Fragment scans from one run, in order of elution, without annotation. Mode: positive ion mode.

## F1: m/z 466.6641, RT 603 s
|m/z|relative abundance|
|:-:|:-:|
|129.9855|37|
|184.8817|40|
|187.1313|35|
|195.1300|33|
|201.7670|38|
|214.2572|44|
|221.1382|38|
|226.9425|32|
|242.2852|100|
|243.1004|36|
|256.9323|29|
|265.9558|58|
|270.3205|40|
|271.3141|33|
|373.2178|52|
|419.9735|31|
|421.1854|34|
|422.0842|33|
|425.3649|29|
|432.1503|31|
|450.3554|39|
|456.2904|43|
|463.2889|38|
|463.7834|52|
|464.1771|33|
|464.2773|34|
|464.3120|77|

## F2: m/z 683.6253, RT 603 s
|m/z|relative abundance|
|:-:|:-:|
|159.9679|33|
|165.1607|31|
|172.0716|40|
|226.9495|100|
|227.9477|40|
|247.2408|38|
|256.9605|26|
|309.1146|38|
|386.2566|30|
|388.3632|30|
|389.3323|31|
|397.8506|29|
|410.4541|30|
|427.8635|35|
|430.9134|31|
|461.0416|31|
|462.9105|34|
|527.8636|36|
|532.3524|26|
|555.3385|29|
|557.2767|31|
|613.3530|36|
|614.3625|31|
|617.8815|35|
|619.7327|31|
|641.4361|31|
|681.3127|33|
|681.3906|30|

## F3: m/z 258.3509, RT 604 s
|m/z|relative abundance|
|:-:|:-:|
|239.1519|85|
|241.2024|49|
|243.0911|64|
|256.2821|100|

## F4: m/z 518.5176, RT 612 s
|m/z|relative abundance|
|:-:|:-:|
|133.0842|16|
|134.0914|16|
|226.9452|20|
|243.1192|16|
|243.9358|27|
|249.0680|23|
|255.8366|17|
|270.3119|17|
|304.1848|20|
|305.1310|46|
|320.8629|17|
|361.1903|54|
|362.1951|60|
|363.1583|16|
|364.1790|16|
|379.9177|22|
|382.8390|18|
|417.2506|24|
|429.3344|16|
|433.1522|19|
|435.1961|20|
|439.3526|25|
|447.2997|16|
|473.3183|100|
|474.3138|53|
|486.2766|21|
|503.3066|16|
|515.2773|19|

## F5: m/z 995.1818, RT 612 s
|m/z|relative abundance|
|:-:|:-:|
|156.9924|7|
|158.9616|14|
|226.9516|15|
|266.9697|6|
|268.9465|7|
|294.9352|7|
|320.8763|10|
|321.8687|6|
|332.8409|8|
|353.0490|6|
|368.9598|7|
|374.9460|7|
|401.9372|7|
|430.9064|7|
|494.5579|6|
|495.3058|6|
|515.8773|6|
|518.3622|6|
|522.5945|100|
|523.5980|35|
|524.6064|16|
|525.4033|7|
|540.9681|8|
|566.9001|7|
|613.2664|7|
|748.9700|6|
|918.7963|6|
|927.2288|7|

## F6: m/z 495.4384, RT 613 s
|m/z|relative abundance|
|:-:|:-:|
|136.9983|17|
|142.0535|14|
|158.9636|36|
|225.1445|17|
|226.9495|100|
|240.2730|14|
|242.2819|18|
|257.2799|15|
|265.9657|15|
|270.3180|28|
|313.3300|17|
|362.9243|18|
|387.0309|14|
|393.7928|16|
|414.2639|14|
|424.7697|16|
|430.9083|14|
|437.3773|16|
|444.3918|14|
|452.2740|15|
|461.3062|18|
|471.7864|28|
|489.8011|15|
|492.5436|50|
|492.8000|14|
|493.2255|24|
|493.2833|17|
|493.5490|30|

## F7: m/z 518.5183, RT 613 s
|m/z|relative abundance|
|:-:|:-:|
|175.9533|20|
|177.0556|28|
|232.1301|33|
|244.8437|21|
|270.2726|23|
|270.3103|27|
|305.1305|100|
|306.1382|23|
|350.9468|25|
|361.1931|62|
|362.2067|39|
|363.1975|27|
|379.8853|27|
|388.8257|28|
|395.2314|22|
|417.2469|33|
|421.8836|23|
|451.3747|23|
|457.2681|23|
|470.1644|36|
|471.2134|25|
|473.3159|79|
|474.3094|56|
|475.3168|21|
|485.2936|28|
|507.3626|22|
|515.3141|28|
|516.2390|22|

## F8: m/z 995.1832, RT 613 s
|m/z|relative abundance|
|:-:|:-:|
|107.9675|8|
|158.9650|10|
|206.8833|11|
|226.9472|16|
|259.0830|8|
|362.9240|9|
|388.8466|8|
|466.5517|8|
|495.2956|13|
|496.5660|8|
|497.5641|8|
|515.9136|9|
|518.5652|8|
|519.5762|14|
|521.5781|8|
|522.5056|8|
|522.5419|8|
|522.5972|100|
|523.2153|8|
|523.5983|18|
|524.6011|21|
|525.3884|13|
|530.8159|12|
|600.5506|8|
|744.8362|9|
|855.8229|14|
|860.9271|10|
|993.5458|9|

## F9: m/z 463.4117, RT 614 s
|m/z|relative abundance|
|:-:|:-:|
|155.0685|73|
|158.9678|67|
|199.0909|58|
|214.2521|85|
|226.9453|80|
|235.2416|80|
|242.2805|82|
|270.3169|77|
|328.9063|60|
|337.1449|77|
|339.1425|72|
|372.1497|72|
|373.2137|100|
|379.1373|82|
|389.2143|67|
|393.2079|67|
|393.2876|60|
|394.2233|67|
|445.3612|63|
|449.4224|72|
|460.2982|88|
|460.7636|67|
|461.2805|72|

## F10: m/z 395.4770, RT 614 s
|m/z|relative abundance|
|:-:|:-:|
|105.0677|6|
|125.1283|6|
|129.0748|6|
|131.0860|15|
|133.0995|9|
|135.1153|7|
|147.1163|12|
|153.1641|6|
|158.1100|6|
|159.1204|24|
|172.1211|6|
|173.1322|10|
|198.1515|6|
|199.1458|7|
|213.1721|6|
|216.1806|6|
|226.9484|5|
|241.1909|9|
|256.2278|6|
|275.2700|12|
|283.2461|6|
|284.2561|6|
|327.1982|6|
|329.2407|6|
|357.1457|6|
|359.2328|6|
|393.2087|100|
|393.2935|13|

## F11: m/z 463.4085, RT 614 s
|m/z|relative abundance|
|:-:|:-:|
|90.9860|73|
|114.8402|82|
|158.9653|100|
|185.1225|82|
|212.1913|76|
|226.9451|69|
|232.1302|76|
|242.2881|71|
|271.3172|69|
|275.1652|90|
|283.8637|69|
|291.2357|94|
|313.1364|92|
|320.2640|69|
|337.1649|69|
|377.1795|71|
|378.2004|82|
|391.1087|73|
|393.2129|49|
|428.7444|74|
|451.2380|71|
|452.1430|71|
|456.3114|98|
|461.2037|71|
|461.3704|71|

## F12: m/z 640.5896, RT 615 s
|m/z|relative abundance|
|:-:|:-:|
|107.9675|67|
|196.1261|78|
|226.9559|50|
|228.9430|64|
|265.9560|64|
|266.8751|62|
|294.9387|56|
|306.9076|62|
|360.2970|72|
|394.4289|56|
|418.8609|69|
|420.2914|64|
|436.8699|58|
|504.9365|62|
|531.7745|100|
|558.2491|62|
|568.3073|61|
|569.3046|53|
|569.4415|62|
|570.2917|69|
|599.3275|62|
|621.6705|55|
|637.3957|56|
|637.4509|58|
|637.5378|69|

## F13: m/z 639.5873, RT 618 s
|m/z|relative abundance|
|:-:|:-:|
|133.0863|56|
|151.1492|48|
|158.9654|56|
|179.0656|50|
|201.9479|48|
|226.9507|71|
|232.9798|68|
|253.2207|51|
|254.1397|64|
|261.1401|61|
|276.1332|58|
|282.2704|46|
|283.2623|100|
|300.9692|48|
|336.9295|63|
|371.1680|50|
|375.1653|51|
|393.9352|56|
|449.1190|51|
|554.2933|62|
|569.3066|67|
|571.3199|51|
|576.3757|59|
|605.3683|51|
|607.3869|55|
|629.9032|57|
|635.2327|51|
|637.5115|71|

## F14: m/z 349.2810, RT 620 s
|m/z|relative abundance|
|:-:|:-:|
|151.0882|51|
|245.1305|60|
|305.1571|53|
|347.1279|100|
|347.2446|43|

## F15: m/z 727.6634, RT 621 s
|m/z|relative abundance|
|:-:|:-:|
|158.9643|50|
|182.9927|54|
|214.1522|34|
|226.9493|41|
|240.9181|34|
|252.8661|44|
|261.1111|35|
|301.1314|37|
|329.9248|41|
|343.2331|41|
|362.9319|40|
|388.8455|39|
|389.0613|47|
|401.9327|37|
|408.8270|41|
|456.8405|36|
|456.8727|38|
|487.1803|37|
|524.8346|35|
|592.8231|35|
|656.4029|41|
|657.3769|41|
|685.4387|100|
|712.5852|35|
|724.5054|44|
|725.3947|35|
|725.5198|41|
|727.6740|41|

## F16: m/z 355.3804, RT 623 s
|m/z|relative abundance|
|:-:|:-:|
|68.9508|44|
|107.9656|32|
|163.0910|31|
|185.0388|41|
|188.0661|41|
|226.9516|63|
|229.0125|44|
|287.0273|38|
|314.1899|35|
|314.7338|33|
|315.1906|32|
|316.1930|100|
|339.3409|32|
|353.0079|34|
|353.1631|29|
|353.1948|31|
|353.2709|75|
|353.3029|42|
|353.3605|38|

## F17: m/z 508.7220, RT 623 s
|m/z|relative abundance|
|:-:|:-:|
|188.0989|51|
|226.9548|100|
|229.0156|62|
|243.1192|56|
|256.2664|73|
|256.2990|48|
|270.3156|43|
|295.2531|44|
|328.8816|43|
|355.3857|50|
|364.3689|46|
|428.2878|45|
|437.0618|45|
|438.2530|52|
|442.8711|46|
|443.2648|44|
|443.3067|48|
|450.5035|55|
|463.2876|49|
|465.7877|50|
|492.5488|29|
|505.2949|46|
|506.1764|66|
|506.2928|54|
|506.5231|48|
|506.5679|43|

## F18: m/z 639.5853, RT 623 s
|m/z|relative abundance|
|:-:|:-:|
|157.0797|41|
|165.0049|37|
|226.9726|37|
|283.2666|39|
|288.9316|40|
|294.9421|39|
|301.9644|50|
|307.1764|37|
|312.3064|57|
|352.9032|41|
|362.9202|36|
|364.9274|38|
|368.9445|37|
|392.8858|45|
|393.2014|38|
|401.9390|41|
|417.9050|36|
|427.2796|38|
|482.9828|39|
|505.8139|43|
|559.2798|42|
|566.8859|40|
|569.3112|100|
|583.3666|36|
|615.0316|37|
|636.4392|36|
|637.4132|37|
|637.7130|37|

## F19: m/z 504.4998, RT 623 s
|m/z|relative abundance|
|:-:|:-:|
|133.0842|48|
|135.0054|42|
|177.0612|40|
|184.8871|82|
|226.9527|41|
|252.8745|47|
|254.1431|60|
|276.1566|41|
|301.2733|57|
|304.2264|45|
|320.8671|50|
|336.9218|40|
|388.8591|74|
|389.8589|51|
|413.2324|58|
|422.2306|42|
|428.2796|40|
|437.2270|40|
|457.2816|44|
|459.3048|42|
|501.2553|51|
|501.3400|45|
|501.4202|47|
|501.5243|59|
|501.8435|40|
|502.2715|44|
|502.3473|46|
|502.4988|100|

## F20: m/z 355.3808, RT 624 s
|m/z|relative abundance|
|:-:|:-:|
|147.0197|29|
|161.9980|31|
|175.0524|22|
|187.0283|26|
|187.0586|29|
|189.0747|28|
|203.0838|27|
|206.0634|31|
|287.1797|34|
|288.1765|26|
|289.1757|23|
|312.3175|28|
|314.1918|100|
|315.1887|25|
|316.0735|23|
|316.1914|82|
|337.2519|27|
|353.1924|29|
|353.2679|41|

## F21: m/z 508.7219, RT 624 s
|m/z|relative abundance|
|:-:|:-:|
|158.9608|77|
|232.1339|66|
|242.8528|57|
|256.2999|88|
|270.3193|76|
|302.2074|50|
|305.8880|49|
|306.8928|100|
|316.7991|52|
|336.8062|49|
|351.3372|49|
|358.2693|72|
|371.1728|48|
|379.8167|57|
|383.2640|51|
|418.3736|54|
|439.7954|55|
|440.1460|60|
|441.2738|55|
|459.2229|49|
|467.5464|48|
|480.5248|55|
|491.4156|56|
|499.3069|62|
|504.0353|50|
|505.3896|49|
|506.5309|57|
|506.5714|74|

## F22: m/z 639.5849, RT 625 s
|m/z|relative abundance|
|:-:|:-:|
|165.0156|72|
|171.0584|57|
|188.9736|59|
|197.9731|58|
|226.9532|83|
|283.2584|90|
|311.2463|54|
|349.1800|70|
|368.9608|99|
|373.1384|71|
|391.1968|61|
|393.2103|68|
|420.8784|62|
|422.3146|77|
|430.9233|78|
|439.1494|57|
|466.5365|67|
|468.8988|55|
|472.9186|59|
|504.9162|54|
|534.3905|57|
|545.4028|59|
|551.3200|55|
|553.2980|100|
|593.3148|67|
|624.4990|57|
|637.3236|58|
|637.5540|67|

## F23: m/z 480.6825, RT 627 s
|m/z|relative abundance|
|:-:|:-:|
|187.9438|50|
|228.2663|42|
|236.2354|52|
|238.9034|41|
|242.2818|43|
|254.2860|53|
|255.2881|46|
|256.2995|47|
|257.3032|46|
|259.2858|37|
|271.3247|50|
|282.3114|81|
|284.8478|46|
|287.0313|49|
|292.3651|50|
|297.3292|50|
|332.3627|54|
|332.7727|54|
|348.2881|38|
|387.8509|38|
|394.2248|41|
|414.2654|42|
|441.3003|100|
|442.3008|57|
|464.5078|46|
|478.1641|52|
|478.2772|41|
|478.7299|41|

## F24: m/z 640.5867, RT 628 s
|m/z|relative abundance|
|:-:|:-:|
|127.1094|41|
|128.9533|48|
|173.0758|40|
|177.1066|47|
|226.9493|36|
|233.2084|45|
|283.2620|100|
|284.2671|42|
|289.9241|35|
|297.0857|41|
|300.9667|48|
|401.9380|37|
|404.3310|41|
|420.9009|44|
|456.9423|35|
|461.1242|40|
|513.2525|37|
|514.2762|43|
|569.3041|36|
|573.8391|41|
|574.2395|40|
|590.9131|37|
|598.5213|39|
|611.4164|40|
|636.6597|37|
|637.3994|43|
|638.4130|48|
|638.5763|39|

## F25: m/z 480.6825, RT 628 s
|m/z|relative abundance|
|:-:|:-:|
|183.2143|44|
|196.1020|51|
|228.2289|100|
|228.2642|52|
|229.2362|46|
|254.2910|67|
|256.2624|49|
|256.2971|70|
|276.1609|55|
|285.3286|64|
|286.3156|50|
|311.2570|48|
|320.1765|61|
|329.2112|48|
|335.2240|43|
|351.1424|48|
|373.2386|41|
|410.1495|40|
|410.9680|40|
|413.2766|44|
|441.2579|53|
|441.3079|44|
|442.2993|48|
|456.7005|40|
|464.5249|70|
|478.2909|57|
|478.4448|40|
|478.5249|68|

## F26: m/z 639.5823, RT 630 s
|m/z|relative abundance|
|:-:|:-:|
|183.0965|69|
|220.9359|66|
|226.9556|54|
|235.1400|48|
|251.2573|49|
|255.2373|61|
|273.3027|52|
|283.2597|69|
|303.0706|48|
|311.3214|53|
|315.1563|51|
|331.1829|64|
|367.0770|100|
|391.2065|56|
|405.1256|53|
|442.3000|56|
|469.9254|52|
|504.0382|53|
|534.2458|49|
|539.3120|54|
|562.2617|48|
|569.3112|54|
|570.3226|93|
|618.4357|49|
|636.3919|59|
|637.3251|100|
|637.4031|52|
|637.9137|49|

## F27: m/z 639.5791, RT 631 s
|m/z|relative abundance|
|:-:|:-:|
|152.9984|68|
|158.9676|92|
|177.0470|59|
|197.9941|62|
|200.9504|73|
|221.1494|76|
|223.0234|61|
|239.0867|64|
|255.0568|68|
|255.2316|77|
|265.9682|100|
|294.9373|62|
|297.8979|59|
|300.9621|61|
|362.9255|64|
|390.8888|61|
|431.9179|62|
|436.9538|88|
|442.2728|70|
|460.2394|73|
|469.2853|82|
|480.5594|61|
|504.8572|76|
|504.9198|58|
|520.2308|70|
|574.4584|58|
|637.3113|59|
|637.3738|82|

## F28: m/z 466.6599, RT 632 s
|m/z|relative abundance|
|:-:|:-:|
|101.0618|36|
|126.8929|35|
|129.0989|36|
|129.9880|66|
|158.9661|40|
|175.0170|37|
|214.2565|71|
|226.9496|51|
|227.9592|40|
|240.2698|37|
|265.9630|37|
|295.2219|36|
|306.1586|43|
|315.1324|36|
|324.2466|36|
|330.9340|35|
|385.2017|36|
|418.9878|36|
|425.0822|36|
|427.2824|100|
|433.2642|39|
|447.3757|42|
|463.2858|76|
|463.7744|73|
|464.2729|61|
|464.3105|64|
|465.0155|35|
|465.1528|38|

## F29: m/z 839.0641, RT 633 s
|m/z|relative abundance|
|:-:|:-:|
|91.0553|9|
|156.9865|11|
|158.9629|21|
|159.9722|10|
|226.9520|100|
|227.9559|13|
|235.1284|13|
|290.9097|9|
|294.9330|17|
|320.8661|9|
|359.8744|9|
|362.3001|23|
|362.9211|10|
|420.8715|12|
|421.2716|9|
|430.9121|28|
|434.9431|10|
|442.8630|9|
|495.5718|12|
|498.8987|20|
|561.4473|9|
|566.8936|40|
|606.9229|9|
|634.8629|21|
|702.8646|34|
|703.8730|11|
|770.8470|12|
|772.4937|10|

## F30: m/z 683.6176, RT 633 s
|m/z|relative abundance|
|:-:|:-:|
|94.0760|84|
|156.9491|84|
|158.9822|90|
|237.9590|100|
|248.9703|79|
|265.9557|72|
|274.8846|84|
|278.9771|65|
|281.1714|86|
|315.1713|98|
|347.1740|67|
|353.2545|69|
|369.2349|88|
|422.0234|76|
|431.0802|67|
|446.8792|69|
|447.8935|81|
|509.1448|74|
|523.6219|78|
|533.0752|91|
|613.3405|74|
|615.3536|79|
|618.5808|76|
|637.3376|74|
|681.3948|78|
|681.4395|72|
|681.4799|79|
|681.6681|67|

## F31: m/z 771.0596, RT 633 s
|m/z|relative abundance|
|:-:|:-:|
|226.9499|100|
|247.2059|11|
|270.3150|11|
|294.9377|13|
|300.9587|11|
|304.9726|13|
|340.2613|14|
|347.2222|11|
|355.2805|13|
|362.9260|48|
|368.7763|13|
|406.2569|11|
|415.9347|13|
|430.9070|42|
|486.3737|13|
|498.9033|50|
|512.8599|11|
|523.2377|11|
|566.8889|30|
|605.9037|12|
|614.7466|12|
|634.8787|57|
|668.8354|11|
|702.8608|19|
|725.0867|13|
|726.9846|11|
|767.5464|21|
|768.5820|16|

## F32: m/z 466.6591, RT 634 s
|m/z|relative abundance|
|:-:|:-:|
|145.0947|28|
|158.9645|35|
|197.9726|30|
|226.9516|39|
|244.2925|24|
|246.0714|33|
|265.9640|35|
|270.3116|26|
|330.3911|32|
|350.8611|30|
|353.6881|37|
|398.8156|29|
|402.3638|37|
|427.2854|59|
|428.2877|19|
|428.5101|38|
|447.4132|25|
|463.3025|30|
|463.7770|100|
|464.1994|34|
|464.2956|23|
|464.7964|38|

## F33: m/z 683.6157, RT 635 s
|m/z|relative abundance|
|:-:|:-:|
|127.0767|69|
|135.0043|75|
|191.1529|64|
|199.0902|61|
|226.9541|100|
|236.1667|67|
|253.1726|63|
|294.9346|63|
|305.1561|60|
|311.3010|64|
|343.1114|63|
|393.0472|66|
|409.0445|75|
|441.2438|58|
|456.8307|78|
|460.9266|61|
|481.0782|60|
|481.2397|60|
|487.7741|63|
|495.2632|72|
|500.8236|61|
|567.3887|61|
|584.4250|70|
|599.3290|60|
|613.3378|94|
|645.3943|64|
|650.3879|61|
|680.9821|61|

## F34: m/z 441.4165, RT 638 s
|m/z|relative abundance|
|:-:|:-:|
|141.1267|58|
|166.0095|60|
|177.1684|77|
|185.8856|52|
|210.1144|55|
|216.8998|56|
|220.1765|48|
|226.9540|75|
|232.8967|53|
|242.9442|73|
|262.1432|97|
|265.9583|60|
|266.9619|53|
|308.8911|69|
|325.1528|59|
|331.0164|49|
|335.0322|48|
|355.2046|48|
|362.3008|67|
|374.8024|62|
|377.9367|79|
|399.2481|66|
|436.6990|51|
|438.2411|86|
|439.2336|60|
|439.2624|100|
|439.5005|41|

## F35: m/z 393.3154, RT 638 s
|m/z|relative abundance|
|:-:|:-:|
|149.0322|100|
|158.9639|88|
|189.0402|84|
|216.9233|71|
|217.0815|92|
|223.0912|96|
|229.0323|80|
|235.7598|96|
|323.1575|76|
|325.1098|73|
|329.2522|73|
|343.7597|73|
|391.1750|82|
|391.2226|63|

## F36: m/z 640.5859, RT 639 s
|m/z|relative abundance|
|:-:|:-:|
|108.0863|55|
|133.9818|66|
|158.9617|100|
|159.9692|57|
|184.8940|58|
|197.9768|55|
|199.1291|78|
|227.1302|60|
|228.1329|57|
|238.9293|60|
|271.1459|55|
|283.2725|57|
|284.2719|63|
|285.2792|66|
|342.3262|57|
|349.0739|68|
|373.1056|62|
|377.1712|77|
|422.1326|58|
|430.3152|71|
|442.3135|74|
|442.3428|65|
|461.7933|74|
|506.7712|57|
|570.3185|74|
|637.3697|62|
|638.6609|63|
|640.5890|92|

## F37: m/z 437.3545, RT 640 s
|m/z|relative abundance|
|:-:|:-:|
|184.8831|67|
|189.0128|100|
|232.8937|76|
|239.1508|74|
|252.8735|57|
|290.1798|64|
|299.0556|72|
|320.8634|74|
|329.1908|91|
|352.0952|81|
|368.9893|71|
|369.2646|72|
|434.1913|60|
|434.2897|74|

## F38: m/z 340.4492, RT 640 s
|m/z|relative abundance|
|:-:|:-:|
|184.8940|98|
|196.1613|100|
|304.8051|91|
|324.2748|89|

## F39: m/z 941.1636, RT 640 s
|m/z|relative abundance|
|:-:|:-:|
|158.9655|14|
|226.9481|25|
|265.9670|19|
|288.9169|10|
|298.9799|9|
|301.1789|9|
|333.9370|9|
|362.9368|9|
|401.9282|9|
|430.9209|15|
|432.9153|9|
|441.3684|8|
|466.8009|9|
|480.5567|8|
|498.9131|10|
|520.5700|13|
|522.5960|100|
|523.5996|52|
|524.5971|15|
|526.4061|8|
|537.9111|12|
|570.9669|8|
|589.7994|12|
|593.2643|9|
|740.8409|9|
|826.7259|8|
|893.3021|9|
|908.8367|10|

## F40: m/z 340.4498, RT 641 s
|m/z|relative abundance|
|:-:|:-:|
|139.1481|69|
|139.9850|80|
|142.9383|93|
|175.0981|85|
|177.1181|80|
|193.1964|100|
|267.2643|64|
|270.2783|87|
|301.2065|75|
|338.1370|64|
|338.2082|73|

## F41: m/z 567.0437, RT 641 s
|m/z|relative abundance|
|:-:|:-:|
|158.9636|34|
|210.1115|16|
|212.9039|12|
|226.9517|100|
|227.9538|13|
|268.2899|12|
|282.3128|13|
|294.9398|22|
|295.9429|12|
|311.1740|11|
|326.3343|14|
|341.3623|11|
|362.9244|58|
|363.9229|11|
|429.8761|15|
|430.9130|72|
|490.2768|11|
|495.2589|12|
|498.8913|15|
|499.0342|14|
|534.8255|11|
|563.3024|19|
|563.6308|13|
|564.3057|22|
|564.3480|17|
|564.3998|12|
|564.6088|20|
|565.3671|37|

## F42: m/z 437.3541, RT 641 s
|m/z|relative abundance|
|:-:|:-:|
|149.1318|55|
|164.0058|38|
|184.8913|100|
|185.8840|42|
|189.0156|55|
|215.0810|43|
|245.0545|45|
|252.8746|43|
|254.8654|42|
|260.1176|40|
|274.2607|43|
|303.1399|46|
|320.8617|46|
|322.8750|67|
|326.8017|50|
|371.1623|37|
|374.2594|53|
|388.8449|46|
|389.2060|51|
|393.3187|39|
|415.1589|42|
|419.9933|50|
|434.2908|86|
|435.2182|36|
|435.3023|60|
|435.3778|67|

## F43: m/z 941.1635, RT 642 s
|m/z|relative abundance|
|:-:|:-:|
|129.9863|8|
|158.9612|8|
|226.9520|27|
|244.9455|7|
|249.1455|10|
|265.9759|7|
|270.9886|8|
|291.2178|7|
|294.9420|7|
|303.1607|8|
|324.2887|8|
|328.9273|7|
|362.9273|18|
|441.2968|7|
|466.5258|12|
|498.9048|7|
|520.5836|11|
|522.2237|7|
|522.5953|100|
|523.5927|41|
|524.6030|8|
|525.4235|9|
|634.8770|17|
|641.8798|8|
|700.2906|7|
|711.0995|8|
|770.8539|7|
|863.2365|8|

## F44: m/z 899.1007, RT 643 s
|m/z|relative abundance|
|:-:|:-:|
|158.9677|9|
|172.1096|10|
|195.8242|8|
|226.9520|19|
|265.9674|11|
|310.9845|11|
|336.9157|7|
|351.1512|7|
|352.8049|8|
|360.2397|8|
|362.9217|10|
|377.8709|12|
|423.8923|8|
|430.9153|12|
|441.3038|8|
|456.8318|8|
|480.5499|100|
|481.5523|44|
|482.5424|25|
|484.5224|8|
|556.3187|8|
|635.3734|7|
|662.8011|8|
|697.8339|8|
|751.3898|8|
|799.5328|7|
|884.6880|7|
|895.7955|10|

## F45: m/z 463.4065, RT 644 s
|m/z|relative abundance|
|:-:|:-:|
|127.1485|42|
|141.1294|42|
|149.0229|38|
|158.9630|69|
|210.9958|41|
|226.9502|100|
|232.1570|42|
|256.2594|34|
|259.0828|38|
|275.1692|57|
|294.9385|35|
|296.8685|36|
|326.9212|36|
|336.3637|46|
|351.6781|43|
|362.7222|43|
|375.7785|42|
|394.2259|46|
|397.0694|39|
|419.3197|38|
|420.3106|40|
|424.1228|35|
|456.0998|49|
|460.2352|36|
|460.4358|37|
|461.1619|39|
|461.2755|78|
|461.7988|43|

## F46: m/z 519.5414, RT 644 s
|m/z|relative abundance|
|:-:|:-:|
|109.0984|24|
|158.9628|33|
|181.9546|25|
|270.3154|47|
|271.3170|25|
|308.1113|28|
|315.9064|24|
|350.3394|24|
|353.0077|25|
|372.2346|24|
|386.2529|26|
|402.7952|26|
|441.3008|35|
|442.3201|24|
|454.4568|28|
|460.3504|26|
|477.3063|25|
|480.5065|24|
|480.5295|25|
|485.2953|28|
|485.7946|28|
|486.3122|24|
|489.2256|24|
|516.3624|24|
|517.2163|30|
|517.3721|100|
|517.4327|44|
|517.5383|23|

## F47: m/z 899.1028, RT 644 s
|m/z|relative abundance|
|:-:|:-:|
|133.0855|7|
|158.9639|12|
|226.9514|26|
|244.9399|7|
|249.1681|7|
|252.8816|7|
|265.9655|8|
|269.9586|8|
|358.2268|8|
|362.9155|9|
|396.8276|8|
|431.9181|11|
|441.2880|12|
|472.8788|8|
|478.4027|9|
|480.5505|100|
|481.5536|40|
|482.5296|24|
|483.0663|7|
|483.5291|26|
|507.1533|9|
|522.5963|8|
|574.5014|7|
|628.5176|8|
|691.9298|8|
|702.8536|7|
|722.8060|8|
|738.5157|9|

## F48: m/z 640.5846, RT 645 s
|m/z|relative abundance|
|:-:|:-:|
|90.9794|37|
|115.1103|27|
|133.9960|28|
|171.0707|34|
|186.2198|26|
|197.9845|27|
|200.9532|29|
|226.9539|35|
|258.2635|33|
|265.1192|26|
|282.1464|31|
|283.2678|100|
|287.1466|29|
|311.3027|42|
|363.9283|35|
|379.9130|25|
|434.8311|28|
|447.9103|30|
|469.8075|27|
|480.5507|27|
|506.9606|32|
|546.7411|25|
|570.3176|30|
|571.3154|46|
|611.7902|29|
|637.4714|35|
|637.8851|25|
|638.3762|25|

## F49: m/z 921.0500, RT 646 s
|m/z|relative abundance|
|:-:|:-:|
|158.9646|7|
|200.9503|7|
|226.9499|28|
|265.9622|8|
|270.9794|9|
|311.9298|7|
|315.1641|12|
|327.1838|9|
|362.9189|12|
|418.8044|9|
|427.8762|7|
|430.9118|10|
|439.2943|8|
|441.2958|100|
|442.3085|38|
|498.9065|12|
|500.3252|7|
|501.5276|7|
|503.5302|7|
|504.4593|10|
|508.5407|9|
|508.5792|11|
|509.5937|8|
|513.4096|8|
|562.4187|8|
|584.1415|10|
|888.7842|7|
|919.2985|9|

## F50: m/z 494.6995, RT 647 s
|m/z|relative abundance|
|:-:|:-:|
|155.1414|25|
|156.1567|20|
|158.9636|23|
|162.8735|23|
|163.1148|19|
|178.1705|25|
|222.9659|28|
|226.9506|100|
|242.2872|28|
|243.2991|22|
|251.1996|31|
|270.3166|31|
|273.1311|25|
|273.8451|25|
|294.9286|38|
|297.1494|20|
|361.8078|20|
|362.9213|36|
|396.4171|20|
|427.2736|19|
|435.2191|33|
|455.3223|34|
|463.7882|30|
|467.4105|20|
|469.7994|21|
|476.3225|25|
|491.2913|23|
|492.5511|92|

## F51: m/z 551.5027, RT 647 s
|m/z|relative abundance|
|:-:|:-:|
|129.9883|30|
|171.0641|31|
|186.0914|33|
|187.9250|37|
|242.9250|40|
|254.2840|41|
|265.9739|29|
|271.1256|34|
|314.2379|41|
|335.2573|32|
|340.3621|83|
|345.9057|35|
|406.2188|33|
|407.1859|36|
|442.3084|30|
|469.2189|36|
|481.2623|100|
|482.2553|30|
|492.5482|41|
|518.3558|30|
|532.5720|32|
|534.5667|36|
|536.5605|36|
|541.2162|30|
|541.9849|40|
|549.3004|35|
|549.4290|31|
|549.5798|30|

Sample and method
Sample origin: Cyanobacteria
Instrument: maXis
Preparation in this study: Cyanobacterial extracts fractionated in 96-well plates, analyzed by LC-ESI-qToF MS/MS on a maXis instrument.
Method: LC-ESI-qToF MS/MS, maXis
Title: Cyanobacteria
MassIVE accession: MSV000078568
